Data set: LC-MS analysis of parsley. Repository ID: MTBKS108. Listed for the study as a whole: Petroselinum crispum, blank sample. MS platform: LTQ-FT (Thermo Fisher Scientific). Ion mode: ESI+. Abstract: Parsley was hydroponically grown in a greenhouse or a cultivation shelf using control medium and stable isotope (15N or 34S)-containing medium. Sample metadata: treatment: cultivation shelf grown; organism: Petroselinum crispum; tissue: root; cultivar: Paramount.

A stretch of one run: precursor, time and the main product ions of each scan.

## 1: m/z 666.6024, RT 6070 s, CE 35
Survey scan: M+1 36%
m/z:648.4388 h:999
m/z:649.6607 h:878
m/z:610.5322 h:619
m/z:621.0087 h:518
m/z:528.6821 h:436
m/z:535.7584 h:388
m/z:279.3373 h:332
m/z:607.4965 h:321
m/z:494.5704 h:246
m/z:554.4374 h:242
m/z:651.8087 h:178
m/z:429.4582 h:172
m/z:630.7399 h:159
m/z:532.3072 h:141
m/z:408.7496 h:139
m/z:316.9851 h:131
m/z:609.5049 h:127
m/z:549.6434 h:124
m/z:567.5370 h:123
m/z:639.9567 h:118
m/z:527.6647 h:114
m/z:356.9291 h:109

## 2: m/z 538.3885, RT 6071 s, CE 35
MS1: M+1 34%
m/z:281.3339 h:999
m/z:520.5718 h:354
m/z:519.4929 h:217
m/z:299.2423 h:150
m/z:480.0890 h:87
m/z:287.7828 h:38
m/z:492.2119 h:38
m/z:497.0161 h:36
m/z:511.2474 h:35
m/z:253.1273 h:35
m/z:478.4752 h:34
m/z:521.4586 h:32
m/z:502.8627 h:28
m/z:380.1699 h:27
m/z:410.2643 h:26
m/z:180.1723 h:25
m/z:195.1491 h:23
m/z:391.2464 h:23
m/z:406.2882 h:22
m/z:475.5226 h:22
m/z:173.1830 h:22
m/z:409.3812 h:21

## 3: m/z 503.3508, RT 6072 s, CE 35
m/z:485.5209 h:999
m/z:349.3425 h:740
m/z:459.4316 h:730
m/z:318.3014 h:546
m/z:401.2856 h:356
m/z:377.3421 h:250
m/z:220.8981 h:246
m/z:375.3364 h:242
m/z:207.1588 h:220
m/z:235.2420 h:203
m/z:319.3247 h:193
m/z:484.7854 h:186
m/z:305.2891 h:177
m/z:219.2026 h:172
m/z:247.1641 h:167
m/z:359.3305 h:157
m/z:181.1424 h:156
m/z:205.0437 h:156
m/z:191.1558 h:155
m/z:457.1317 h:154
m/z:195.1393 h:150
m/z:373.3701 h:148

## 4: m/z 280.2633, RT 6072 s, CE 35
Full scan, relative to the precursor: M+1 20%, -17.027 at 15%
m/z:263.2275 h:999
m/z:245.2126 h:602
m/z:179.1712 h:40
m/z:184.1978 h:37
m/z:149.0742 h:37
m/z:163.2099 h:36
m/z:262.3249 h:36
m/z:189.1684 h:32
m/z:156.1455 h:31
m/z:135.1043 h:30
m/z:165.0763 h:29
m/z:161.1431 h:27
m/z:142.1381 h:25
m/z:198.1291 h:25
m/z:121.0750 h:24
m/z:151.0510 h:23
m/z:128.0717 h:21
m/z:175.1731 h:21

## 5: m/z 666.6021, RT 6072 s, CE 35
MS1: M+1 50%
m/z:648.6931 h:999
m/z:610.5822 h:368
m/z:606.5054 h:356
m/z:609.5996 h:272
m/z:560.4666 h:219
m/z:456.0266 h:214
m/z:396.8736 h:203
m/z:554.3748 h:197
m/z:593.7465 h:174
m/z:324.6528 h:172
m/z:527.5054 h:150
m/z:578.5328 h:145
m/z:423.1165 h:132
m/z:664.2546 h:116
m/z:240.0703 h:89
m/z:428.3882 h:89
m/z:608.5840 h:89
m/z:311.8467 h:88
m/z:511.3009 h:85
m/z:624.5085 h:84
m/z:542.1675 h:81
m/z:532.5729 h:77

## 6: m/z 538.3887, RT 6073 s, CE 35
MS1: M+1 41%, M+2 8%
m/z:299.2921 h:999
m/z:520.3884 h:852
m/z:519.5209 h:691
m/z:521.1708 h:286
m/z:481.7628 h:206
m/z:510.2886 h:165
m/z:492.0744 h:157
m/z:480.5568 h:134
m/z:355.2576 h:131
m/z:511.4255 h:123
m/z:491.3818 h:118
m/z:506.4393 h:118
m/z:406.3181 h:101
m/z:427.2448 h:89
m/z:297.1513 h:82
m/z:501.7626 h:81
m/z:180.0409 h:79
m/z:384.4435 h:78
m/z:352.1749 h:77
m/z:379.4360 h:76
m/z:440.4835 h:76
m/z:479.4393 h:74

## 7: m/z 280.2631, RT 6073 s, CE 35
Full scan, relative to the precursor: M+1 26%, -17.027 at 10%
m/z:263.1866 h:999
m/z:245.2860 h:537
m/z:184.2109 h:43
m/z:148.9940 h:41
m/z:165.1891 h:40
m/z:163.0860 h:37
m/z:155.9932 h:37
m/z:179.1171 h:29
m/z:128.1302 h:28
m/z:175.1738 h:27
m/z:151.1516 h:27
m/z:221.2755 h:27
m/z:135.0825 h:23
m/z:109.0891 h:23
m/z:170.1595 h:21
m/z:198.1978 h:21
m/z:161.0783 h:21
m/z:137.1734 h:21

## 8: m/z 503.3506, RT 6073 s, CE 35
m/z:485.3770 h:999
m/z:459.4136 h:744
m/z:349.3641 h:642
m/z:475.5149 h:254
m/z:401.4908 h:251
m/z:318.3792 h:233
m/z:359.3237 h:193
m/z:245.1674 h:176
m/z:361.2274 h:173
m/z:246.9958 h:170
m/z:181.1388 h:158
m/z:233.1808 h:144
m/z:221.0365 h:138
m/z:205.0807 h:138
m/z:207.1944 h:135
m/z:209.1478 h:127
m/z:231.0691 h:127
m/z:375.2856 h:123
m/z:295.3388 h:123
m/z:305.2988 h:123
m/z:219.2159 h:120
m/z:467.4321 h:118

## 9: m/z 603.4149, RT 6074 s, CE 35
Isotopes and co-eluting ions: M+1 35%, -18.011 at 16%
m/z:585.6000 h:999
m/z:584.5198 h:558
m/z:543.4663 h:197
m/z:545.4888 h:145
m/z:558.4090 h:139
m/z:451.4321 h:137
m/z:539.5333 h:134
m/z:515.4901 h:129
m/z:567.5284 h:121
m/z:557.3372 h:113
m/z:408.9944 h:106
m/z:404.2278 h:94
m/z:568.6877 h:93
m/z:507.4861 h:90
m/z:502.9461 h:90
m/z:586.7720 h:89
m/z:450.4918 h:89
m/z:474.3114 h:85
m/z:559.1929 h:81
m/z:566.7237 h:70
m/z:492.4603 h:69
m/z:542.5851 h:67

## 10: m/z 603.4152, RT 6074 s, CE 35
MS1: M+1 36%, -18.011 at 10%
m/z:585.4962 h:999
m/z:409.3112 h:935
m/z:584.4721 h:485
m/z:544.8909 h:146
m/z:586.4514 h:116
m/z:345.3941 h:106
m/z:377.4146 h:104
m/z:526.6290 h:93
m/z:571.4538 h:88
m/z:541.9874 h:86
m/z:557.2700 h:79
m/z:435.4279 h:78
m/z:335.3146 h:73
m/z:410.2211 h:72
m/z:515.4385 h:72
m/z:463.1572 h:59
m/z:546.4584 h:59
m/z:575.3051 h:54
m/z:449.4537 h:54
m/z:569.0620 h:52
m/z:389.3636 h:52
m/z:290.2072 h:49

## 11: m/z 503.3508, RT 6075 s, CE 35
m/z:485.5325 h:999
m/z:459.4355 h:627
m/z:349.3683 h:507
m/z:475.4578 h:282
m/z:401.4411 h:241
m/z:220.9293 h:215
m/z:318.2632 h:198
m/z:245.1976 h:184
m/z:377.2700 h:179
m/z:319.3635 h:176
m/z:206.9912 h:175
m/z:247.1692 h:166
m/z:323.2293 h:164
m/z:484.4153 h:157
m/z:295.2830 h:151
m/z:219.1885 h:140
m/z:361.4335 h:134
m/z:233.1792 h:129
m/z:243.1139 h:127
m/z:357.3426 h:127
m/z:317.2277 h:126
m/z:273.2033 h:125

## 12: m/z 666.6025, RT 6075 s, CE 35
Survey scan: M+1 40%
m/z:648.4874 h:999
m/z:649.5774 h:442
m/z:525.5157 h:379
m/z:647.7411 h:226
m/z:608.9871 h:223
m/z:568.6169 h:209
m/z:623.5861 h:202
m/z:305.3187 h:200
m/z:637.9008 h:193
m/z:512.1579 h:187
m/z:414.1086 h:175
m/z:610.4808 h:164
m/z:638.6671 h:156
m/z:599.6462 h:149
m/z:404.9881 h:140
m/z:590.3080 h:137
m/z:440.2758 h:136
m/z:634.6963 h:135
m/z:616.5942 h:115
m/z:497.4698 h:114
m/z:311.1849 h:113
m/z:560.5801 h:107

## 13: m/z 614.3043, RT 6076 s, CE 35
m/z:595.5036 h:999
m/z:596.4866 h:611
m/z:597.5004 h:422
m/z:585.4006 h:317
m/z:415.2247 h:278
m/z:567.5415 h:218
m/z:554.3419 h:218
m/z:465.1849 h:210
m/z:441.3881 h:176
m/z:555.3116 h:173
m/z:586.5521 h:171
m/z:513.4202 h:159
m/z:498.3824 h:152
m/z:568.7662 h:147
m/z:571.4188 h:142
m/z:307.3211 h:129
m/z:539.2260 h:118
m/z:584.0021 h:114
m/z:305.3807 h:113
m/z:526.4246 h:113
m/z:579.4671 h:113
m/z:525.6318 h:112

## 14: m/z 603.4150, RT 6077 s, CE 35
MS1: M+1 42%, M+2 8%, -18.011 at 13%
m/z:585.5305 h:999
m/z:584.5197 h:723
m/z:345.4106 h:381
m/z:409.3651 h:352
m/z:567.5915 h:290
m/z:586.4395 h:256
m/z:545.6525 h:180
m/z:429.2875 h:169
m/z:558.6408 h:156
m/z:502.4232 h:133
m/z:544.4526 h:124
m/z:431.9600 h:123
m/z:556.4485 h:123
m/z:439.4603 h:123
m/z:528.5869 h:115
m/z:518.3774 h:114
m/z:272.0296 h:110
m/z:541.5917 h:109
m/z:451.5273 h:105
m/z:425.3434 h:105
m/z:388.2495 h:105
m/z:529.4715 h:104

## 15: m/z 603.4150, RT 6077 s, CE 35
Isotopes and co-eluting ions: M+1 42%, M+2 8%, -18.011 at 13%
m/z:409.2841 h:999
m/z:585.5057 h:590
m/z:586.5796 h:184
m/z:345.1915 h:182
m/z:543.5594 h:67
m/z:410.4427 h:45
m/z:392.0491 h:44
m/z:545.4653 h:39
m/z:557.4470 h:35
m/z:429.2762 h:32
m/z:433.3897 h:31
m/z:451.5396 h:30
m/z:546.5766 h:29
m/z:386.4224 h:28
m/z:560.6080 h:28
m/z:515.5709 h:27
m/z:558.3232 h:25
m/z:568.4134 h:25
m/z:347.3270 h:25
m/z:425.2303 h:23
m/z:526.6406 h:21
m/z:567.4576 h:21

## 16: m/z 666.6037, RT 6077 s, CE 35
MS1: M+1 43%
m/z:648.6177 h:999
m/z:610.4824 h:351
m/z:606.9498 h:204
m/z:592.4321 h:187
m/z:609.7310 h:175
m/z:598.4960 h:159
m/z:615.7432 h:139
m/z:649.9348 h:138
m/z:497.8433 h:137
m/z:438.2422 h:136
m/z:619.5888 h:129
m/z:554.4499 h:128
m/z:392.2744 h:123
m/z:578.7498 h:108
m/z:631.2633 h:106
m/z:535.7382 h:96
m/z:398.7758 h:88
m/z:422.3715 h:84
m/z:478.8892 h:80
m/z:520.8749 h:77
m/z:620.1970 h:75
m/z:622.3035 h:70

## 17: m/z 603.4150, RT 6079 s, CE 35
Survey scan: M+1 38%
m/z:409.3083 h:999
m/z:585.4716 h:607
m/z:345.2801 h:261
m/z:586.6171 h:185
m/z:544.6536 h:53
m/z:451.5422 h:53
m/z:286.3157 h:52
m/z:526.6301 h:47
m/z:559.4951 h:43
m/z:545.5479 h:43
m/z:568.6002 h:33
m/z:424.4012 h:31
m/z:477.4739 h:31
m/z:567.5616 h:30
m/z:515.4557 h:28
m/z:425.3571 h:28
m/z:557.7276 h:27
m/z:431.7217 h:26
m/z:348.3457 h:26
m/z:501.6899 h:23
m/z:540.5590 h:23
m/z:373.4099 h:22

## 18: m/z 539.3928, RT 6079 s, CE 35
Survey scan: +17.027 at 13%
m/z:521.4938 h:999
m/z:282.3378 h:521
m/z:520.6511 h:439
m/z:507.5319 h:351
m/z:522.4501 h:312
m/z:479.3228 h:254
m/z:395.2399 h:249
m/z:441.4718 h:217
m/z:461.2612 h:209
m/z:481.4639 h:203
m/z:423.2856 h:189
m/z:493.4670 h:186
m/z:450.8596 h:163
m/z:381.3727 h:139
m/z:279.0623 h:138
m/z:511.7204 h:137
m/z:509.3680 h:123
m/z:537.0490 h:118
m/z:489.3102 h:117
m/z:501.3030 h:115
m/z:469.0735 h:115
m/z:425.2839 h:114

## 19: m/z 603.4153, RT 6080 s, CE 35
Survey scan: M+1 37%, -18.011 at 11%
m/z:409.3408 h:999
m/z:585.4734 h:596
m/z:345.3996 h:159
m/z:586.6071 h:159
m/z:451.4194 h:53
m/z:410.4475 h:48
m/z:346.3262 h:47
m/z:545.5628 h:37
m/z:452.4927 h:27
m/z:429.2095 h:26
m/z:567.4996 h:25
m/z:568.4511 h:23
m/z:558.5494 h:22
m/z:309.3248 h:22
m/z:587.6147 h:21

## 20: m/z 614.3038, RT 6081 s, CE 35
m/z:595.5239 h:999
m/z:597.5752 h:409
m/z:596.5659 h:401
m/z:569.6135 h:274
m/z:581.6177 h:218
m/z:555.6655 h:208
m/z:567.7211 h:207
m/z:469.4759 h:150
m/z:393.4362 h:145
m/z:479.4950 h:137
m/z:586.3744 h:133
m/z:415.2261 h:131
m/z:515.9666 h:131
m/z:525.5223 h:128
m/z:477.5188 h:117
m/z:553.3763 h:116
m/z:484.3249 h:112
m/z:439.4392 h:109
m/z:444.9568 h:109
m/z:551.4322 h:107
m/z:564.4056 h:100
m/z:425.7012 h:98

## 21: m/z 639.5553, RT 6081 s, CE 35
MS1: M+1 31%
m/z:621.6816 h:999
m/z:371.3450 h:370
m/z:611.7980 h:369
m/z:620.5988 h:346
m/z:389.2575 h:269
m/z:583.4769 h:178
m/z:369.3727 h:132
m/z:406.9407 h:106
m/z:425.1734 h:71
m/z:595.5013 h:68
m/z:341.2562 h:61
m/z:580.9288 h:55
m/z:406.2864 h:55
m/z:249.1787 h:54
m/z:215.0800 h:45
m/z:592.9031 h:43
m/z:554.4579 h:41
m/z:607.2988 h:41
m/z:279.1094 h:40
m/z:611.1325 h:40
m/z:427.3735 h:39
m/z:593.5922 h:39

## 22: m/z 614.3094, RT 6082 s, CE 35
m/z:595.5301 h:999
m/z:596.5878 h:464
m/z:597.5853 h:353
m/z:553.4882 h:275
m/z:415.3996 h:235
m/z:585.4639 h:189
m/z:571.5571 h:185
m/z:555.5157 h:174
m/z:577.3342 h:161
m/z:509.7375 h:150
m/z:481.4146 h:135
m/z:321.1899 h:132
m/z:442.9841 h:111
m/z:424.4319 h:107
m/z:543.7886 h:107
m/z:497.5356 h:105
m/z:307.2719 h:92
m/z:598.5917 h:91
m/z:490.4645 h:91
m/z:546.4199 h:88
m/z:525.0797 h:87
m/z:345.2930 h:84

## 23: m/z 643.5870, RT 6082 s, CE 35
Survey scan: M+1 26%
m/z:625.5197 h:999
m/z:624.7270 h:810
m/z:415.1937 h:398
m/z:596.7513 h:323
m/z:583.7860 h:227
m/z:614.3339 h:205
m/z:498.5203 h:203
m/z:615.6525 h:203
m/z:585.6735 h:178
m/z:607.1615 h:171
m/z:425.4366 h:165
m/z:283.2550 h:141
m/z:391.6843 h:136
m/z:626.5519 h:133
m/z:611.3894 h:125
m/z:584.9552 h:117
m/z:609.1181 h:109
m/z:541.5502 h:101
m/z:512.4992 h:100
m/z:485.7836 h:99
m/z:321.3348 h:98
m/z:483.3015 h:95

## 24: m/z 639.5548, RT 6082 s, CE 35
m/z:621.6198 h:999
m/z:389.3433 h:408
m/z:620.8784 h:402
m/z:611.5159 h:303
m/z:406.8624 h:267
m/z:371.3368 h:235
m/z:583.4243 h:201
m/z:369.1199 h:177
m/z:387.1188 h:77
m/z:593.0856 h:65
m/z:589.5342 h:63
m/z:427.4515 h:56
m/z:596.4035 h:54
m/z:579.4753 h:54
m/z:289.2491 h:53
m/z:373.3621 h:53
m/z:580.4152 h:50
m/z:575.1171 h:50
m/z:602.5367 h:49
m/z:341.3098 h:49
m/z:453.3188 h:47
m/z:283.1681 h:44

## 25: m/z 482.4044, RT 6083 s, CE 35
m/z:283.1051 h:999
m/z:465.3748 h:905
m/z:464.5208 h:775
m/z:437.3682 h:237
m/z:454.4768 h:182
m/z:441.8479 h:174
m/z:373.4269 h:164
m/z:391.2444 h:128
m/z:447.6653 h:99
m/z:446.3234 h:66
m/z:424.6982 h:62
m/z:227.2198 h:59
m/z:397.2670 h:58
m/z:278.2491 h:56
m/z:422.3692 h:56
m/z:413.9733 h:48
m/z:356.1614 h:48
m/z:450.3951 h:47
m/z:436.2852 h:45
m/z:451.6849 h:43
m/z:445.5008 h:41
m/z:384.3644 h:40

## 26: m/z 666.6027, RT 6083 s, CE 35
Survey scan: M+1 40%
m/z:649.1259 h:999
m/z:649.8889 h:964
m/z:650.7475 h:839
m/z:623.6993 h:659
m/z:609.5652 h:596
m/z:607.7104 h:550
m/z:621.5232 h:438
m/z:457.3971 h:432
m/z:606.4333 h:356
m/z:622.7458 h:351
m/z:527.3240 h:346
m/z:640.2573 h:266
m/z:579.6968 h:261
m/z:368.2441 h:257
m/z:523.1746 h:234
m/z:421.0982 h:219
m/z:479.3702 h:219
m/z:520.7551 h:218
m/z:336.6901 h:207
m/z:509.7061 h:205
m/z:471.4884 h:201
m/z:569.5089 h:199

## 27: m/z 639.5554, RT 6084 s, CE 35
m/z:621.5536 h:999
m/z:389.2939 h:452
m/z:620.7518 h:429
m/z:611.6589 h:393
m/z:406.9214 h:313
m/z:371.2272 h:271
m/z:369.3238 h:181
m/z:582.4554 h:120
m/z:387.0360 h:106
m/z:373.3862 h:102
m/z:583.4142 h:94
m/z:606.7654 h:76
m/z:607.6412 h:72
m/z:579.5009 h:72
m/z:551.5801 h:64
m/z:578.6842 h:60
m/z:595.4160 h:59
m/z:428.2757 h:56
m/z:603.6380 h:53
m/z:487.2211 h:52
m/z:465.2996 h:51
m/z:283.3351 h:50

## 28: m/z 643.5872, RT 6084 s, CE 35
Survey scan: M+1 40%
m/z:625.4929 h:999
m/z:624.4868 h:526
m/z:498.5377 h:417
m/z:596.5650 h:229
m/z:415.3574 h:159
m/z:610.9422 h:150
m/z:555.3962 h:132
m/z:615.6293 h:123
m/z:585.6475 h:116
m/z:611.7608 h:116
m/z:551.4357 h:109
m/z:543.2512 h:109
m/z:499.5858 h:108
m/z:284.3279 h:102
m/z:408.8121 h:99
m/z:255.2256 h:89
m/z:340.8351 h:85
m/z:626.6003 h:82
m/z:583.4382 h:81
m/z:509.4275 h:80
m/z:597.8027 h:79
m/z:392.3753 h:78

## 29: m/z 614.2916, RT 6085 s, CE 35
m/z:595.4682 h:999
m/z:596.6223 h:727
m/z:585.4042 h:292
m/z:557.5223 h:287
m/z:555.4978 h:281
m/z:307.3369 h:247
m/z:581.3253 h:213
m/z:567.6379 h:182
m/z:586.5179 h:153
m/z:340.9280 h:133
m/z:403.3779 h:130
m/z:568.9027 h:127
m/z:311.0811 h:122
m/z:571.3285 h:120
m/z:472.9195 h:117
m/z:493.4226 h:115
m/z:513.6578 h:115
m/z:515.3892 h:115
m/z:419.2604 h:113
m/z:433.3519 h:109
m/z:511.1855 h:107
m/z:489.3314 h:105

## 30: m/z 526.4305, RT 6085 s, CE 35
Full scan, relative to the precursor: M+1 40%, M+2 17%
m/z:508.4462 h:999
m/z:498.6793 h:582
m/z:509.4716 h:277
m/z:490.2809 h:273
m/z:470.5042 h:266
m/z:469.5354 h:239
m/z:482.2413 h:194
m/z:443.9598 h:170
m/z:384.4742 h:166
m/z:429.5095 h:154
m/z:372.1718 h:146
m/z:507.4639 h:140
m/z:480.6568 h:128
m/z:452.1898 h:128
m/z:484.4576 h:124
m/z:517.8647 h:120
m/z:442.4177 h:110
m/z:494.5582 h:109
m/z:301.3707 h:106
m/z:383.2770 h:105
m/z:259.3203 h:96
m/z:466.9236 h:94
